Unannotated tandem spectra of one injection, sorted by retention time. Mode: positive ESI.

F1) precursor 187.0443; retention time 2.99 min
[56.9646, 22], [69.0333, 4], [82.9977, 3], [100.9908, 5], [101.0081, 27], [119.0186, 100], [137.0292, 25], [145.0344, 14], [163.0450, 5]

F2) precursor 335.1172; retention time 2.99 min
[56.9641, 2], [67.0536, 3], [101.0073, 18], [103.0232, 3], [119.0178, 48], [127.0227, 2], [129.0383, 3], [137.0283, 10], [145.0334, 21], [147.0497, 2], [161.0285, 6], [163.0442, 8], [179.0387, 6], [187.0441, 74], [189.0597, 5], [205.0223, 2], [205.0325, 3], [205.0547, 100], [207.0699, 6], [248.9913, 3], [249.0814, 4]

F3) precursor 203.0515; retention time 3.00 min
[56.9642, 100], [98.9744, 99], [100.9900, 35], [116.9849, 82], [119.0006, 17], [134.9955, 43], [143.0005, 3], [153.0060, 6], [161.0113, 9], [179.0217, 8], [197.0324, 4]

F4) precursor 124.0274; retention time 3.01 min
[56.9643, 3], [68.0570, 3], [77.0379, 3], [78.0413, 14], [80.0488, 2], [81.0522, 3], [95.0484, 18], [96.0518, 100], [105.0439, 3], [106.0473, 17], [112.0385, 4]

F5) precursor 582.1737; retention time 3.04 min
[194.0480, 29], [212.0584, 10], [220.0278, 9], [238.0376, 66], [256.0481, 53], [356.0788, 6], [383.0910, 3], [401.1003, 100], [419.1103, 3]

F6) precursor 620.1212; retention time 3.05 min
[204.0624, 4], [244.9742, 10], [250.0063, 4], [262.9842, 7], [268.0138, 3], [275.9850, 3], [293.9932, 5], [307.0266, 12], [312.0036, 8], [321.9909, 4], [323.0149, 3], [325.0363, 6], [333.0059, 18], [334.9965, 3], [350.0089, 3], [351.0156, 29], [367.0147, 6], [369.0265, 51], [411.0602, 3], [413.0683, 5], [421.0356, 3], [439.0477, 24], [448.0511, 5], [457.0573, 100], [475.0677, 12], [513.0721, 6], [575.0996, 5], [620.1208, 43]

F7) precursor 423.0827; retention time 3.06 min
[50.0621, 2], [209.9910, 4], [228.0015, 4], [239.8540, 1], [252.0401, 2], [260.0193, 25], [278.0255, 3], [313.6597, 2], [315.6928, 2], [316.0329, 18], [317.0397, 6], [335.0403, 3], [353.0490, 2], [377.0712, 2], [378.0604, 2], [405.0707, 5], [406.0566, 2], [423.0822, 100]

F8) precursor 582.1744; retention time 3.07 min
[66.0675, 5], [89.8598, 5], [109.9622, 5], [125.1655, 5], [128.0314, 6], [194.0480, 23], [195.0507, 11], [226.0462, 7], [238.0373, 60], [239.0410, 32], [256.0483, 54], [257.0518, 28], [357.0850, 7], [401.0996, 49], [402.1033, 100], [420.1123, 7]

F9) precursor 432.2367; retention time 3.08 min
[73.0462, 22], [74.0453, 6], [91.0567, 28], [98.9834, 15], [142.0524, 4], [149.0437, 5], [167.0542, 10], [168.0548, 5], [169.0525, 5], [188.0587, 10], [189.0429, 5], [206.0690, 37], [224.0793, 21], [278.0635, 4], [301.1421, 20], [319.1526, 100], [337.1625, 12], [344.9750, 4], [345.9747, 5], [361.0234, 7], [362.0249, 16]

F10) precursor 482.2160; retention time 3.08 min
[66.0306, 4], [66.0504, 5], [74.9445, 5], [194.0475, 23], [212.0583, 9], [238.0376, 47], [256.0479, 37], [269.8150, 5], [302.0170, 6], [320.0276, 9], [320.8756, 5], [351.1216, 100], [442.2089, 4]

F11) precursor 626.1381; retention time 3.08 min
[226.0437, 53], [282.0019, 3], [318.0103, 2], [329.0568, 2], [337.0073, 3], [339.0225, 16], [357.0218, 10], [375.0318, 4], [403.1731, 2], [423.0853, 3], [445.0639, 100], [445.1345, 4], [463.0612, 7], [481.0708, 3]

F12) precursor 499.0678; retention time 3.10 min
[71.9469, 5], [136.9200, 5], [154.9307, 7], [172.9418, 8], [190.9525, 7], [238.0373, 15], [256.0493, 9], [272.9731, 18], [290.9838, 39], [317.9949, 100], [336.0045, 43]

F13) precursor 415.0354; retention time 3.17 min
[61.0098, 4], [73.0460, 73], [75.0253, 3], [91.0565, 96], [295.1941, 2], [313.2033, 12], [326.9653, 7], [331.2133, 5], [344.9253, 2], [344.9748, 100], [415.0348, 23]

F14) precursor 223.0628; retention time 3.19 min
[56.9642, 40], [69.0497, 9], [73.0463, 13], [91.0564, 21], [98.9744, 13], [101.9490, 32], [119.9594, 20], [166.9454, 26], [180.9604, 18], [208.0317, 23], [208.9556, 15], [209.0104, 14], [210.0112, 100]

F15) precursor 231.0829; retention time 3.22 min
[56.9645, 4], [62.9315, 3], [69.0693, 4], [70.0645, 5], [84.9590, 6], [86.0954, 4], [93.0689, 3], [95.0848, 3], [101.0069, 3], [105.0690, 4], [119.0184, 3], [119.0839, 3], [147.0138, 4], [163.0441, 4], [181.0548, 3], [231.0828, 100]

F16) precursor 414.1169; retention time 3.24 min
[56.9646, 13], [98.9749, 7], [110.9749, 16], [128.9854, 15], [160.0641, 8], [168.9914, 21], [170.0483, 7], [187.0019, 48], [188.0225, 22], [188.0590, 11], [189.0427, 8], [205.0125, 22], [206.0328, 15], [206.0692, 41], [223.0019, 9], [224.0796, 33], [229.0121, 12], [241.0123, 20], [260.0790, 7], [272.0804, 7], [281.0799, 24], [282.0752, 54], [299.0901, 37], [300.0855, 100], [301.0333, 6], [319.0438, 6], [344.9746, 8], [414.1169, 13]

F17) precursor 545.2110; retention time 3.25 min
[110.9746, 10], [168.9908, 8], [170.0486, 6], [176.0647, 100], [187.0019, 14], [188.0584, 6], [189.0048, 5], [189.0411, 5], [198.9375, 5], [205.0125, 7], [206.0691, 17], [211.0021, 6], [223.0016, 9], [224.0797, 19], [229.0117, 11], [241.0131, 15], [257.7284, 5], [260.0782, 5], [263.0073, 6], [281.0797, 28], [282.0749, 49], [299.0900, 35], [300.0856, 98], [301.0333, 8], [319.1537, 6], [414.1170, 86], [432.1276, 34], [460.2229, 55]

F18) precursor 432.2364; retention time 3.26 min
[56.9643, 8], [73.0462, 6], [76.9893, 2], [86.0956, 3], [91.0565, 9], [98.8941, 2], [98.9833, 11], [142.0520, 4], [170.0491, 3], [171.0307, 3], [176.0654, 4], [188.0587, 6], [189.0430, 6], [206.0687, 21], [207.0724, 9], [224.0793, 14], [225.0824, 6], [272.0508, 3], [301.1426, 7], [302.1454, 22], [319.0513, 3], [319.1525, 49], [320.1558, 100], [337.1632, 7], [338.1647, 10], [344.9807, 4], [363.0245, 4], [376.0726, 3]

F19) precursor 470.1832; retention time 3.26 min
[80.0787, 2], [158.9274, 3], [176.9379, 2], [186.9218, 3], [204.9308, 2], [226.0451, 4], [228.0209, 8], [244.0161, 5], [246.0318, 8], [256.0161, 11], [262.0262, 6], [272.0113, 5], [274.0266, 17], [290.0220, 5], [339.0918, 5], [357.1010, 23], [359.1185, 2], [375.1114, 37], [393.1210, 11], [470.1843, 100]

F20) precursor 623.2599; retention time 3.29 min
[69.0546, 3], [78.9837, 3], [102.0780, 3], [176.0646, 25], [187.2073, 3], [204.0679, 3], [235.9872, 3], [252.8459, 3], [253.8654, 3], [312.0023, 4], [323.1216, 5], [341.1347, 22], [357.1003, 5], [375.1105, 9], [470.1832, 24], [488.1938, 19], [510.1695, 4], [538.1699, 5], [623.2584, 100]

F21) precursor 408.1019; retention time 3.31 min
[107.9661, 12], [167.8929, 3], [176.0648, 100], [323.1249, 5], [341.1348, 19], [374.3411, 4]

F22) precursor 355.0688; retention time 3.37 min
[56.9821, 3], [57.0694, 3], [71.0846, 2], [72.0801, 9], [73.0462, 66], [74.0457, 10], [74.0497, 6], [91.0566, 100], [92.0561, 18], [95.0844, 3], [109.1000, 3], [204.8643, 2], [267.9975, 3], [268.9782, 4], [269.9776, 12], [285.0084, 23], [286.0089, 68], [304.0202, 4], [311.2907, 4]

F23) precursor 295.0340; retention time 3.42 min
[55.0538, 3], [56.9643, 41], [57.0694, 3], [67.0538, 5], [69.0692, 3], [81.0695, 4], [84.9592, 2], [86.9746, 2], [93.0694, 3], [95.0850, 4], [98.9750, 4], [115.0055, 3], [133.0166, 3], [143.0009, 8], [150.9915, 5], [153.0399, 7], [159.9964, 11], [161.0112, 8], [165.9921, 7], [179.0218, 6], [184.0015, 3], [194.0095, 8], [203.0144, 4], [208.9974, 15], [227.0077, 100], [245.0182, 76], [267.0387, 5], [285.0501, 3]

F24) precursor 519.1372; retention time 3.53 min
[73.0461, 22], [91.0565, 22], [149.0437, 22], [167.0543, 44], [223.0629, 4], [225.0417, 8], [239.0938, 9], [281.0508, 11], [283.0290, 7], [299.0604, 100], [344.9756, 22], [359.0269, 8], [415.0354, 8]

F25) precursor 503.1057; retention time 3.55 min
[73.0464, 25], [91.0568, 27], [149.0441, 29], [167.0546, 63], [221.0838, 3], [239.0936, 18], [281.0506, 10], [283.0287, 7], [299.0601, 100], [326.9656, 2], [344.9748, 28], [359.0264, 15], [415.0340, 17]

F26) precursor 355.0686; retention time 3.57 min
[62.9895, 3], [72.0802, 9], [73.0462, 64], [74.0456, 12], [74.0497, 9], [81.0693, 3], [91.0566, 100], [92.0562, 14], [112.0494, 2], [131.9703, 3], [209.1707, 3], [215.9761, 3], [267.9984, 4], [268.9766, 6], [269.9775, 10], [285.0088, 25], [286.0089, 65], [304.0196, 4], [311.2929, 5], [311.9377, 3]

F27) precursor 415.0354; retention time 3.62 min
[61.0099, 3], [73.0461, 70], [91.0565, 91], [295.1956, 2], [313.2036, 14], [326.9672, 7], [331.2133, 6], [344.9259, 2], [344.9750, 100], [345.0246, 3], [399.0007, 2], [415.0350, 26]

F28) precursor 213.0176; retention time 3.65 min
[55.0538, 5], [56.9643, 22], [69.0692, 3], [70.0646, 16], [84.9590, 100], [85.9907, 5], [93.0693, 2], [97.0642, 2], [102.9695, 9], [107.0848, 3], [110.9862, 2], [120.9800, 2], [121.1007, 2], [129.0688, 3], [143.0843, 3], [166.9447, 8], [167.0174, 2], [184.9578, 4], [185.0255, 6], [203.0330, 28]

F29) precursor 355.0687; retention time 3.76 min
[54.0592, 3], [55.0539, 3], [61.0099, 4], [69.0695, 3], [71.0850, 3], [72.0802, 10], [73.0462, 72], [74.0457, 13], [74.0499, 5], [90.0901, 3], [91.0566, 100], [92.0561, 14], [92.0616, 5], [109.0683, 3], [182.8380, 3], [267.9996, 5], [268.9764, 5], [269.9780, 12], [285.0091, 20], [286.0090, 65], [303.0191, 3], [311.2900, 3]

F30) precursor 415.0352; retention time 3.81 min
[61.0099, 2], [73.0460, 71], [75.0257, 2], [91.0565, 92], [93.0353, 2], [107.9660, 2], [167.0539, 3], [295.1944, 3], [313.2039, 15], [326.9655, 7], [331.2146, 8], [344.9749, 100], [345.0233, 4], [415.0349, 27]

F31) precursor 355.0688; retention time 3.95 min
[61.0099, 4], [65.0426, 3], [72.0801, 9], [73.0462, 78], [74.0457, 13], [74.0498, 6], [91.0566, 100], [92.0562, 15], [107.9660, 3], [148.0051, 3], [268.9771, 6], [269.9778, 14], [285.0081, 26], [286.0090, 73], [304.0189, 4], [311.2912, 4]

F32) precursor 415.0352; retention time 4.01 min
[61.0099, 5], [62.9888, 2], [73.0460, 70], [75.0255, 3], [91.0564, 88], [107.9660, 4], [295.1937, 5], [313.2036, 17], [326.9682, 6], [331.2140, 8], [344.9254, 4], [344.9748, 100], [345.0235, 4], [399.0056, 3], [415.0346, 24]

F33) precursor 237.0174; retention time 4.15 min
[55.0538, 3], [56.9644, 9], [73.0462, 9], [84.9590, 100], [91.0566, 8], [102.9695, 11], [107.0515, 3], [209.0226, 3], [223.0625, 17], [227.0327, 12]

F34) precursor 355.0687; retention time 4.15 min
[61.0098, 4], [72.0801, 9], [73.0462, 65], [74.0457, 10], [74.0498, 7], [79.0199, 3], [91.0566, 100], [92.0562, 19], [107.9660, 3], [267.9977, 6], [268.9786, 7], [269.9776, 13], [285.0087, 33], [286.0091, 77], [304.0204, 4], [311.2929, 3], [347.2945, 3]

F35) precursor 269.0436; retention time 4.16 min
[55.0538, 4], [56.9642, 8], [57.0694, 5], [60.0437, 3], [67.0536, 4], [69.0692, 4], [71.0847, 2], [81.0694, 4], [83.0848, 3], [84.9588, 100], [95.0847, 3], [102.9692, 13], [109.1005, 3], [120.9795, 2], [121.1003, 3], [135.1154, 2], [136.0745, 3], [157.1000, 3], [199.1444, 2], [209.0228, 4], [227.0323, 15], [237.0173, 4], [242.9249, 7], [245.0425, 5], [255.0270, 21], [258.9217, 2]

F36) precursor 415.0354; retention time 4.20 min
[73.0460, 74], [75.0256, 2], [91.0565, 99], [295.1919, 4], [313.2036, 13], [326.9652, 7], [331.2132, 7], [344.9750, 100], [345.0250, 3], [415.0353, 26]

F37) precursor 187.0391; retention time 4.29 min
[55.0540, 3], [56.9643, 100], [67.0538, 4], [71.0487, 4], [81.0693, 4], [84.9590, 23], [88.0210, 3], [95.0845, 3], [99.0433, 3], [102.9694, 3], [105.0691, 3], [109.1003, 3], [117.0691, 4], [127.0058, 10], [129.0214, 34], [130.9807, 4], [131.0846, 6], [144.9966, 10], [145.0159, 6], [145.1002, 4], [147.0319, 37], [154.9417, 4], [155.0009, 7], [158.9272, 4], [165.0421, 6], [172.9526, 3], [173.0110, 36], [176.9374, 4]

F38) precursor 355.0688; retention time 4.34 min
[67.9745, 4], [72.0802, 11], [73.0461, 83], [74.0457, 12], [74.0498, 7], [90.0907, 3], [91.0566, 100], [92.0562, 15], [92.0616, 5], [95.0843, 4], [158.7974, 4], [267.9982, 6], [268.9762, 8], [269.9773, 14], [285.0083, 28], [286.0087, 66], [304.0172, 4], [311.2948, 4], [347.3719, 3]

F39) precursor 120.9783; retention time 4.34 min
[56.9643, 70], [60.9572, 5], [65.0380, 10], [70.9797, 9], [79.0536, 2], [84.9590, 100], [88.9518, 6], [88.9899, 7], [91.0534, 2], [95.0484, 3], [102.9695, 13], [107.0000, 6]

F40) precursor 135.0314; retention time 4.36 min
[56.9643, 35], [84.9590, 100], [102.9695, 12], [107.0001, 2]

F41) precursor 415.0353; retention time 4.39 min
[61.0099, 3], [62.9890, 3], [73.0460, 71], [75.0252, 2], [91.0564, 94], [93.0353, 2], [161.0170, 4], [206.2525, 2], [295.1956, 4], [313.2033, 24], [326.9655, 8], [331.2141, 14], [344.9258, 3], [344.9749, 100], [390.2333, 2], [415.0349, 24]

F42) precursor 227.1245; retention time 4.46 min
[55.0175, 33], [55.0538, 59], [56.9644, 74], [57.0694, 56], [69.0691, 46], [70.0643, 39], [79.0532, 36], [81.0687, 36], [84.0798, 44], [84.9592, 49], [95.0847, 46], [97.1004, 32], [107.0847, 32], [166.9445, 100], [180.9597, 63], [184.9549, 52], [194.9399, 40], [210.9895, 58], [227.1240, 73]

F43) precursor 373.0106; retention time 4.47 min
[61.0100, 4], [73.0462, 58], [75.0430, 4], [91.0566, 100], [93.0534, 8], [120.9538, 4], [202.9897, 5], [212.9741, 6], [230.9844, 8], [267.0198, 7], [270.9730, 4], [274.9734, 11], [285.0074, 20], [285.0326, 17], [287.0068, 25], [292.9853, 8], [301.0586, 6], [303.0408, 14], [318.1826, 4], [324.9867, 4], [329.0205, 6], [341.2339, 4], [342.9953, 6], [345.0134, 4], [355.0692, 13], [357.0145, 6], [357.0622, 4], [359.0269, 26]

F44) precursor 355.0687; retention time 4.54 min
[57.0695, 3], [61.0098, 3], [69.0694, 3], [72.0802, 9], [73.0462, 67], [74.0457, 11], [74.0499, 6], [91.0566, 100], [92.0562, 13], [109.0916, 3], [130.0566, 3], [142.0667, 3], [235.8239, 3], [267.9973, 3], [268.9758, 7], [269.9777, 12], [285.0085, 23], [286.0086, 69], [311.2918, 4]

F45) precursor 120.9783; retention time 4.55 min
[56.9643, 72], [60.9572, 6], [65.0380, 17], [66.0414, 9], [70.9797, 11], [79.0535, 2], [84.9589, 100], [88.9518, 7], [88.9898, 7], [91.0534, 2], [92.0487, 2], [93.0521, 11], [93.0691, 3], [95.0483, 3], [102.9695, 13], [107.0001, 6]

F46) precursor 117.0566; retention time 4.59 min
[56.9643, 96], [84.9590, 100], [89.0379, 2], [90.0457, 6], [102.9695, 12], [117.0565, 15]

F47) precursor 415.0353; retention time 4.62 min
[73.0460, 64], [75.0254, 3], [91.0564, 89], [107.9658, 4], [295.1946, 4], [313.2035, 21], [326.9671, 6], [331.2143, 10], [344.9249, 2], [344.9749, 100], [345.0243, 3], [415.0355, 22]

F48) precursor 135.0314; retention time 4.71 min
[56.9644, 36], [70.9795, 2], [84.9590, 100], [88.9897, 2], [102.9695, 12], [107.0001, 2], [120.9800, 2]

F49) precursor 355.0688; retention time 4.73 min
[57.0695, 4], [72.0802, 8], [73.0462, 70], [74.0456, 13], [74.0498, 5], [91.0566, 100], [92.0562, 12], [92.0615, 4], [95.0845, 3], [107.9660, 5], [146.8415, 3], [267.9979, 3], [268.9777, 4], [269.9785, 13], [285.0090, 19], [286.0090, 63], [304.0198, 3], [311.2928, 5], [321.0158, 3]

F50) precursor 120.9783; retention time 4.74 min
[56.9643, 80], [60.9572, 7], [65.0381, 13], [70.9797, 15], [79.0536, 2], [84.9590, 100], [88.9519, 8], [88.9899, 8], [91.0535, 3], [93.0691, 2], [95.0484, 3], [102.9695, 13], [107.0001, 7], [120.9800, 3]

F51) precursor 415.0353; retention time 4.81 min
[61.0098, 2], [73.0460, 64], [75.0257, 2], [80.9474, 2], [91.0565, 91], [93.0361, 2], [107.9658, 3], [167.0543, 2], [295.1936, 3], [313.2036, 19], [326.9650, 7], [331.2134, 9], [344.9254, 2], [344.9750, 100], [345.0240, 3], [399.0072, 2], [415.0352, 25]

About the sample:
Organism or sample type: Homo sapiens
Mass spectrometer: Orbitrap Fusion Lumos
Method: C18 HSS T3, positive mode
Group: suite 1 material B
Extract: cold ethanol protein precipitation
Material: plasma (NIST RM 8231 suite)
Project: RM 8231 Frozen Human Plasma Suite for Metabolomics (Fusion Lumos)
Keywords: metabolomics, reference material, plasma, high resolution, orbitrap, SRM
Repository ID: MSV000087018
